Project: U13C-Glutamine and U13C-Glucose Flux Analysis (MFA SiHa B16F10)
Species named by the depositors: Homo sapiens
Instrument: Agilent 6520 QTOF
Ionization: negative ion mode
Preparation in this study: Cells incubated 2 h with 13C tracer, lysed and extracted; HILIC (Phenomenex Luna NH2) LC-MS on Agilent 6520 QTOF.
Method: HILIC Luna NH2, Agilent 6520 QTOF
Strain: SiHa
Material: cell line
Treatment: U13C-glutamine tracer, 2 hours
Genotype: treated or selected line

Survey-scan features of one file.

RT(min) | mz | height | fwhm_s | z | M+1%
16.07 | 94.988 | 1.5e3 | 23 | - | -
16.07 | 120.987 | 1.3e3 | 13 | - | -
16.07 | 211.082 | 1.0e3 | 21 | - | -
16.09 | 139.037 | 9.8e2 | 15 | - | -
16.11 | 449.290 | 1.4e3 | 117 | - | -
16.11 | 433.298 | 1.3e3 | 11 | - | -
16.12 | 121.039 | 2.5e3 | 16 | - | -
16.12 | 192.077 | 1.5e3 | 24 | - | -
16.12 | 432.269 | 1.3e3 | 32 | - | -
16.12 | 358.885 | 9.9e2 | 7 | - | -
16.14 | 285.105 | 1.7e3 | 9 | - | -
16.14 | 416.279 | 1.2e3 | 5 | - | -
16.14 | 159.020 | 1.1e3 | 12 | - | -
16.16 | 118.022 | 2.7e3 | 20 | - | -
16.16 | 607.383 | 1.1e3 | 75 | - | -
16.16 | 279.041 | 1.0e3 | 11 | - | -
16.17 | 141.024 | 2.6e3 | 29 | - | -
16.17 | 253.029 | 1.4e3 | 29 | - | -
16.17 | 352.866 | 1.4e3 | 18 | - | -
16.19 | 651.053 | 1.4e3 | 14 | - | -
16.21 | 198.965 | 2.0e3 | 7 | - | -
16.21 | 271.107 | 1.8e3 | 18 | - | -
16.21 | 672.022 | 1.1e3 | 21 | - | -
16.22 | 687.998 | 1.3e3 | 17 | - | -
16.22 | 196.999 | 1.0e3 | 25 | - | -
16.24 | 263.016 | 2.3e3 | 8 | - | -
16.24 | 132.944 | 2.1e3 | 18 | - | -
16.24 | 186.982 | 1.5e3 | 19 | - | -
16.24 | 473.293 | 1.2e3 | 57 | - | -
16.24 | 607.543 | 1.1e3 | 12 | - | -
16.26 | 210.923 | 2.7e3 | 46 | - | -
16.26 | 313.981 | 1.9e3 | 10 | - | -
16.26 | 233.053 | 1.8e3 | 16 | - | -
16.26 | 193.062 | 1.7e3 | 10 | - | -
16.26 | 111.027 | 1.7e3 | 18 | - | -
16.26 | 285.108 | 1.5e3 | 5 | - | -
16.26 | 257.933 | 1.2e3 | 20 | - | -
16.26 | 396.957 | 1.1e3 | 15 | - | -
16.26 | 261.134 | 9.9e2 | 22 | - | -
16.27 | 176.988 | 2.3e3 | 9 | - | -
16.27 | 384.988 | 1.5e3 | 19 | - | -
16.27 | 636.051 | 1.5e3 | 14 | - | -
16.27 | 255.241 | 1.5e3 | 19 | - | -
16.29 | 710.049 | 1.5e3 | 20 | - | -
16.29 | 294.900 | 1.4e3 | 16 | - | -
16.31 | 588.036 | 2.6e3 | 21 | - | -
16.31 | 681.990 | 1.1e3 | 18 | - | -
16.31 | 393.516 | 1.0e3 | 17 | - | -
16.32 | 427.084 | 3.0e3 | 19 | - | -
16.32 | 138.991 | 2.2e3 | 16 | - | -
16.32 | 784.151 | 2.2e3 | 21 | - | -
16.32 | 271.105 | 1.8e3 | 7 | - | -
16.32 | 468.134 | 1.1e3 | 29 | - | -
16.32 | 430.103 | 9.9e2 | 15 | - | -
16.34 | 275.111 | 1.5e3 | 12 | - | -
16.34 | 880.022 | 1.2e3 | 146 | - | -
16.34 | 259.927 | 1.1e3 | 9 | - | -
16.36 | 239.001 | 2.9e3 | 22 | - | -
16.36 | 294.897 | 2.1e3 | 16 | - | -
16.36 | 664.119 | 1.7e3 | 20 | - | -
16.36 | 146.047 | 1.3e3 | 9 | - | -
16.36 | 242.006 | 1.0e3 | 8 | - | -
16.36 | 143.048 | 9.9e2 | 16 | - | -
16.37 | 317.986 | 2.1e3 | 19 | - | -
16.37 | 313.975 | 1.8e3 | 10 | - | -
16.37 | 231.033 | 1.6e3 | 8 | - | -
16.37 | 453.023 | 1.6e3 | 23 | - | -
16.37 | 392.952 | 1.2e3 | 25 | - | -
16.37 | 150.036 | 1.2e3 | 10 | - | -
16.37 | 290.879 | 1.2e3 | 4 | - | -
16.37 | 469.049 | 1.1e3 | 23 | - | -
16.39 | 463.040 | 1.8e3 | 23 | - | -
16.39 | 529.048 | 1.7e3 | 22 | - | -
16.39 | 624.993 | 1.6e3 | 17 | 1 | 30
16.39 | 323.035 | 1.6e3 | 16 | - | -
16.39 | 150.944 | 1.0e3 | 35 | - | -
16.41 | 176.983 | 2.7e3 | 35 | - | -
16.41 | 624.985 | 1.6e3 | 19 | 1 | 29
16.41 | 535.039 | 1.5e3 | 18 | - | -
16.41 | 193.058 | 1.5e3 | 14 | - | -
16.41 | 255.234 | 1.4e3 | 155 | - | -
16.41 | 315.973 | 1.3e3 | 25 | - | -
16.41 | 300.051 | 1.3e3 | 8 | - | -
16.41 | 319.041 | 1.0e3 | 16 | - | -
16.42 | 273.042 | 2.1e3 | 14 | - | -
16.42 | 523.048 | 2.0e3 | 15 | - | -
16.42 | 261.040 | 2.0e3 | 13 | - | -
16.42 | 138.944 | 1.9e3 | 12 | - | -
16.42 | 382.105 | 1.6e3 | 19 | - | -
16.42 | 171.068 | 1.5e3 | 21 | - | -
16.42 | 138.985 | 1.5e3 | 14 | - | -
16.42 | 312.899 | 1.5e3 | 19 | - | -
16.42 | 171.010 | 1.3e3 | 14 | - | -
16.42 | 282.525 | 1.2e3 | 14 | - | -
16.42 | 684.050 | 1.2e3 | 21 | - | -
16.42 | 229.016 | 1.1e3 | 12 | - | -
16.44 | 370.875 | 2.6e3 | 19 | - | -
16.44 | 238.995 | 1.6e3 | 8 | - | -
16.44 | 231.029 | 1.6e3 | 6 | - | -
16.44 | 311.906 | 1.3e3 | 7 | - | -
